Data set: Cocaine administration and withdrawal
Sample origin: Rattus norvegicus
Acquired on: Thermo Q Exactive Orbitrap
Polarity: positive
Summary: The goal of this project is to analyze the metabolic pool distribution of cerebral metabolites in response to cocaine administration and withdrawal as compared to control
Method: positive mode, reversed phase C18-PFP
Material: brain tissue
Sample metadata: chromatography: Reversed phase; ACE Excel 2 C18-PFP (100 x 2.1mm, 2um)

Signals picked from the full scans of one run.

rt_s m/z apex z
37 619.6 6.7e4 1
37 555.0 6.7e4 1
37 451.7 6.3e4 -
37 974.0 6.1e4 1
37 496.6 5.9e4 -
37 368.0 5.6e4 -
37 962.9 5.5e4 1
37 819.9 5.5e4 -
37 610.8 5.5e4 -
37 852.3 5.5e4 -
37 655.7 5.4e4 1
37 814.4 5.4e4 -
37 605.9 5.4e4 -
37 816.6 5.3e4 1
37 679.8 5.3e4 -
37 596.7 5.3e4 -
37 557.7 5.2e4 -
37 316.0 5.2e4 -
37 855.4 5.1e4 -
37 750.7 5.0e4 -
37 987.3 5.0e4 -
37 571.9 5.0e4 -
37 682.6 5.0e4 -
37 639.1 4.9e4 -
37 737.3 4.9e4 -
37 759.8 4.8e4 -
37 516.5 4.8e4 -
37 478.2 4.8e4 -
37 748.7 4.8e4 -
37 512.8 4.7e4 -
37 276.9 4.5e4 -
37 911.7 4.4e4 -
37 703.7 4.4e4 -
37 868.1 4.3e4 -
37 200.2 4.3e4 -
37 788.7 4.3e4 -
37 659.0 4.2e4 1
37 621.6 4.1e4 -
37 566.4 4.1e4 -
37 804.2 4.1e4 -
37 820.5 4.0e4 1
37 754.7 4.0e4 -
37 575.4 4.0e4 -
37 636.1 4.0e4 -
37 787.7 3.9e4 -
37 710.5 3.9e4 -
37 521.0 3.8e4 -
37 503.8 3.8e4 -
37 899.2 3.7e4 -
37 689.2 3.7e4 -
37 442.2 3.7e4 -
37 665.3 3.7e4 -
37 544.5 3.7e4 -
37 560.7 3.7e4 -
37 570.8 3.5e4 -
37 553.9 3.5e4 -
37 838.9 3.4e4 -
37 773.7 3.4e4 -
37 731.7 3.4e4 -
37 548.8 3.4e4 -
37 697.1 3.4e4 -
37 583.9 3.4e4 -
37 733.7 3.4e4 -
37 609.0 3.3e4 -
37 625.2 3.3e4 -
37 707.6 3.3e4 -
37 651.6 3.2e4 -
37 196.1 3.2e4 -
37 774.6 3.1e4 -
37 469.4 3.0e4 -
37 809.4 3.0e4 -
37 977.4 2.9e4 -
37 582.9 2.9e4 -
37 500.0 2.9e4 -
37 463.8 2.8e4 -
37 806.5 2.8e4 -
37 585.7 2.8e4 -
37 538.9 2.8e4 -
38 280.8 1.2e5 -
38 902.7 1.1e5 -
38 876.2 9.1e4 1
38 884.3 8.9e4 -
38 84.2 8.7e4 -
38 811.3 8.5e4 1
38 846.0 8.2e4 1
38 792.3 7.9e4 -
38 931.9 7.6e4 1
38 704.8 7.6e4 -
38 721.7 7.6e4 1
38 929.7 7.4e4 1
38 958.9 7.3e4 -
38 941.6 7.2e4 -
38 705.8 7.0e4 1
38 817.2 7.0e4 1
38 882.6 6.9e4 1
38 895.7 6.9e4 1
38 954.5 6.9e4 1
38 970.0 6.9e4 1
38 906.0 6.4e4 -
38 589.8 6.4e4 -
38 791.1 6.4e4 -
38 881.7 6.4e4 -
38 768.5 6.4e4 1
38 616.6 6.3e4 -
38 826.5 6.2e4 1
38 977.0 6.2e4 1
38 973.3 6.0e4 -
38 923.8 6.0e4 -
38 642.8 5.9e4 -
38 843.3 5.9e4 1
38 842.4 5.9e4 -
38 910.1 5.9e4 -
38 972.0 5.8e4 -
38 856.1 5.8e4 -
38 690.0 5.8e4 -
38 812.9 5.7e4 -
38 936.0 5.7e4 1
38 208.2 5.7e4 -
38 803.7 5.6e4 -
38 995.6 5.6e4 1
38 849.3 5.6e4 1
38 729.1 5.6e4 -
38 643.6 5.6e4 -
38 691.4 5.6e4 -
38 800.5 5.6e4 -
38 749.4 5.5e4 -
38 985.4 5.5e4 1
38 990.1 5.5e4 -
38 832.4 5.5e4 -
38 828.4 5.4e4 -
38 636.8 5.3e4 -
38 880.7 5.3e4 -
38 921.0 5.3e4 -
38 928.4 5.3e4 -
38 530.1 5.2e4 -
38 879.8 5.2e4 -
38 599.9 5.1e4 1
38 734.3 5.1e4 -
38 815.4 5.0e4 -
38 529.1 5.0e4 -
38 724.9 5.0e4 1
38 712.8 5.0e4 -
38 672.2 5.0e4 -
38 874.6 5.0e4 1
38 550.1 5.0e4 -
38 988.9 4.9e4 -
38 794.8 4.9e4 -
38 854.9 4.8e4 -
38 512.0 4.8e4 -
38 818.9 4.8e4 -
38 654.7 4.8e4 -
38 771.2 4.8e4 -
38 694.3 4.7e4 1
38 711.1 4.7e4 1
38 994.0 4.6e4 -
38 521.7 4.6e4 -
38 965.6 4.6e4 -
38 873.3 4.6e4 -
38 693.3 4.5e4 -
38 969.0 4.5e4 -
38 967.0 4.5e4 1
38 866.8 4.5e4 -
38 649.9 4.5e4 -
38 848.1 4.5e4 -
38 657.8 4.5e4 -
38 892.0 4.5e4 1
38 914.5 4.4e4 -
38 628.9 4.4e4 -
38 218.1 4.4e4 -
38 897.1 4.4e4 -
38 509.0 4.4e4 -
38 606.8 4.3e4 -
38 868.7 4.3e4 1
38 775.4 4.3e4 -
38 762.7 4.3e4 -
38 836.0 4.3e4 -
38 761.6 4.2e4 -
38 776.3 4.2e4 -
38 591.7 4.2e4 -
38 759.4 4.2e4 -
38 767.6 4.2e4 -
38 556.9 4.1e4 -
38 473.7 4.1e4 -
38 563.9 4.1e4 -
38 627.7 4.1e4 -
38 999.6 4.1e4 -
38 567.7 4.1e4 -
38 611.9 4.1e4 -
38 778.4 4.1e4 1
38 777.3 4.1e4 -
38 938.6 4.0e4 1
38 864.6 4.0e4 -
38 802.0 3.9e4 -
38 739.0 3.9e4 -
38 909.2 3.9e4 -
38 371.1 3.9e4 -
38 878.7 3.9e4 -
38 822.2 3.9e4 -
38 951.4 3.9e4 -
38 789.9 3.8e4 -
38 976.1 3.8e4 -
38 908.3 3.8e4 -
38 700.5 3.7e4 -
38 641.0 3.6e4 -
38 696.5 3.6e4 -
38 720.5 3.6e4 -
38 607.9 3.6e4 -
38 799.5 3.6e4 -
38 861.0 3.6e4 -
38 592.8 3.5e4 -
38 781.4 3.5e4 -
38 219.1 3.5e4 -
38 796.4 3.4e4 -
38 933.7 3.4e4 1
38 916.6 3.3e4 1
38 912.2 3.2e4 -
38 497.9 3.2e4 -
38 577.7 3.1e4 -
38 964.5 3.0e4 -
38 595.8 2.9e4 -
38 520.5 2.8e4 -
38 474.6 2.7e4 -
38 222.2 1.1e5 -
38 349.0 9.9e4 -
38 959.8 9.2e4 1
38 246.2 8.4e4 -
38 112.1 7.3e4 -
38 862.9 7.3e4 1
38 945.1 6.9e4 1
38 980.2 6.7e4 -
38 831.7 6.7e4 -
38 318.2 6.6e4 -
38 914.0 6.3e4 -
38 953.7 6.1e4 -
38 791.8 6.0e4 -
38 889.6 5.9e4 -
38 893.9 5.5e4 -
38 685.7 5.3e4 -
38 949.4 5.1e4 1
38 994.5 5.1e4 -
38 797.6 5.1e4 -
38 919.0 4.7e4 -
38 723.7 4.5e4 -
38 955.1 4.5e4 -
38 344.0 4.3e4 -
38 743.5 4.3e4 -
38 771.9 4.2e4 -
38 997.5 4.2e4 -
38 850.7 4.2e4 -
38 885.7 4.1e4 -
38 758.6 4.1e4 -
38 144.2 4.1e4 -
38 886.8 4.1e4 -
38 865.5 4.0e4 -
38 964.8 3.6e4 -
38 888.7 3.4e4 -
38 905.4 3.3e4 -
38 698.1 3.1e4 -
38 806.9 3.1e4 -
38 717.9 3.1e4 -
38 992.6 2.9e4 -
38 230.9 1.1e5 -
38 142.1 8.9e4 -
38 337.2 6.1e4 -
38 201.1 4.6e4 -
38 856.7 4.3e4 -
38 358.2 4.3e4 -
38 591.2 4.2e4 -
38 480.7 3.9e4 -
38 786.6 3.8e4 -
38 523.8 3.7e4 -
38 808.4 2.9e4 -
38 835.5 2.9e4 -
39 398.9 1.0e5 -
39 340.9 9.6e4 -
39 367.2 5.5e4 -
39 362.1 4.8e4 -
39 703.2 3.7e4 -
39 857.1 3.6e4 -
39 653.7 3.2e4 -
39 838.6 2.9e4 -
39 805.7 2.7e4 -
39 107.9 9.7e4 -
39 430.9 6.6e4 -
39 272.2 4.0e4 -
39 927.4 3.3e4 -
39 251.3 2.9e4 -
39 327.0 1.1e5 -
39 276.3 8.2e4 -
39 236.8 7.3e4 -
39 236.0 5.8e4 -
39 428.3 5.5e4 -
39 143.2 3.9e4 -
39 441.3 3.9e4 -
39 245.2 3.4e4 -
40 273.0 1.2e5 1
40 130.2 7.9e4 -
40 305.9 4.3e4 -
40 291.2 1.1e5 1
40 299.8 1.0e5 -
40 333.2 7.8e4 -
40 294.1 5.8e4 -
41 174.2 9.1e4 -
41 343.9 7.0e4 -
41 355.9 3.7e4 -
41 312.7 3.0e4 -
41 230.1 2.9e4 -
41 180.9 1.2e5 -
41 241.0 9.4e4 1
41 357.0 9.4e4 1
41 481.9 8.4e4 1
41 319.9 7.8e4 -
41 332.1 5.7e4 -
41 374.9 5.0e4 -
41 183.1 5.0e4 -
41 349.0 3.8e4 -
41 339.1 3.1e4 -
42 465.7 1.2e5 -
42 472.8 7.8e4 -
42 383.7 6.4e4 1
42 202.0 5.3e4 -
42 367.7 5.3e4 -
42 378.1 5.0e4 -
42 268.1 5.0e4 -
42 376.8 4.6e4 -
42 206.1 4.6e4 -
42 464.9 3.6e4 -
42 338.0 2.9e4 -
42 159.1 7.5e4 -
42 261.0 7.2e4 -
42 352.9 6.7e4 -
42 284.3 6.2e4 -
42 529.9 5.1e4 1
42 490.2 5.1e4 1
42 368.8 4.5e4 -
42 123.2 4.1e4 -
42 233.0 2.8e4 -
43 304.2 5.5e4 -
43 262.1 5.1e4 -
43 522.8 4.7e4 -
43 223.1 4.3e4 -
43 537.9 3.9e4 -
43 880.4 1.2e5 -
43 175.2 1.1e5 -
43 342.7 1.1e5 -
43 131.1 8.9e4 -
43 283.0 8.6e4 -
43 196.0 8.2e4 -
43 796.7 7.0e4 -
43 182.0 6.0e4 -
43 446.0 4.2e4 1
43 345.1 3.6e4 -
43 422.9 3.2e4 -
43 402.9 2.7e4 -
43 342.9 1.1e5 -
43 701.8 7.8e4 1
43 454.9 6.7e4 1
43 195.0 5.9e4 -
43 432.3 3.9e4 -
43 612.4 3.8e4 1
43 684.0 3.6e4 -
43 666.8 3.1e4 -
44 328.1 9.8e4 1
44 342.1 4.3e4 -
44 698.9 4.0e4 1
44 786.9 3.2e4 -
44 787.6 2.7e4 1
44 176.1 1.2e5 -
44 177.1 7.2e4 -
44 213.3 5.5e4 -
44 302.9 4.7e4 -
44 799.1 4.2e4 -
44 799.8 3.9e4 -
44 661.2 2.9e4 -
44 797.7 2.8e4 -
44 879.3 2.7e4 -
45 450.0 3.5e4 -
45 417.0 2.9e4 1
45 700.8 2.9e4 -
45 126.0 5.3e4 -
45 846.7 3.1e4 1
45 239.1 3.0e4 -
46 238.1 6.9e4 -
46 161.1 5.7e4 -
46 270.8 3.5e4 -
46 944.7 3.2e4 1
46 619.9 3.1e4 -
46 219.1 3.0e4 -
46 190.2 1.0e5 -
46 301.9 7.0e4 1
46 218.2 2.8e4 -
46 235.2 6.3e4 -
46 247.1 5.4e4 -
46 266.1 3.9e4 -
46 472.1 2.8e4 -
47 426.9 1.0e5 -
47 369.9 5.8e4 -
47 524.2 3.3e4 1
47 606.0 2.9e4 -
47 114.2 7.3e4 -
